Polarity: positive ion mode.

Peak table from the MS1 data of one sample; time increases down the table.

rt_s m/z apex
1078 413.781 1.4e1
1079 503.759 3.1e1
1079 172.963 2.9e1
1079 134.474 2.0e1
1079 153.947 1.8e1
1079 176.972 1.8e1
1079 385.828 6.1e1
1079 185.922 2.6e1
1079 502.756 2.3e1
1079 127.454 2.2e1
1080 223.912 3.2e1
1080 133.972 3.1e1
1080 187.955 2.0e1
1080 148.469 1.7e1
1080 308.854 1.7e1
1080 470.762 1.5e1
1080 461.757 1.2e1
1080 210.924 6.2e1
1080 293.848 6.0e1
1080 310.850 5.9e1
1080 386.833 5.1e1
1080 145.983 2.2e1
1080 332.881 2.1e1
1080 405.797 1.7e1
1081 125.472 2.7e1
1081 195.920 2.1e1
1081 579.665 1.6e1
1081 141.001 1.5e1
1081 254.860 1.1e1
1081 344.853 1.1e1
1081 531.752 2.6e1
1081 603.665 2.2e1
1081 578.656 2.0e1
1081 174.453 1.5e1
1082 259.890 4.3e1
1082 184.981 3.6e1
1082 151.954 2.4e1
1082 322.341 1.5e1
1082 125.966 1.4e1
1082 575.654 1.2e1
1082 506.723 1.1e1
1082 800.535 9.1e0
1082 414.746 5.6e1
1082 486.758 2.7e1
1082 152.992 2.4e1
1082 244.866 1.9e1
1082 180.982 1.5e1
1082 117.963 1.5e1
1082 223.992 1.4e1
1082 124.958 1.2e1
1082 492.727 1.1e1
1083 126.966 2.8e1
1083 332.873 2.3e1
1083 654.647 1.6e1
1084 562.654 1.7e1
1084 505.735 1.2e1
1084 112.014 3.3e1
1084 507.720 1.6e1
1084 225.893 1.4e1
1084 339.842 1.3e1
1085 293.847 6.2e1
1085 115.967 5.1e1
1085 139.963 5.8e1
1085 408.780 3.6e1
1085 131.975 2.7e1
1085 110.518 2.3e1
1085 153.946 1.9e1
1086 415.755 3.5e1
1086 236.950 2.8e1
1086 144.934 1.7e1
1086 103.958 1.2e1
1086 241.891 2.6e1
1086 144.980 2.1e1
1087 412.761 2.2e1
1087 125.964 1.4e1
1088 225.898 1.4e1
1088 151.949 1.4e1
1089 385.817 2.3e1
1089 129.955 1.3e1
1089 270.892 1.1e1
1089 503.743 1.0e1
1089 127.968 9.1e0
1090 147.966 2.3e1
1090 195.915 1.0e1
1090 191.924 9.1e0
1091 125.968 1.1e1
1092 305.885 1.9e1
1092 408.785 3.4e1
1093 142.961 5.6e1
1093 114.968 4.9e1
1093 363.792 2.2e1
1094 171.993 2.0e1
1095 111.970 4.4e1
1095 146.941 1.1e1
1095 300.893 9.5e0
1095 415.741 1.9e1
1095 118.940 1.7e1
1095 155.967 9.1e0
1096 149.953 2.2e1
1097 210.929 1.6e1
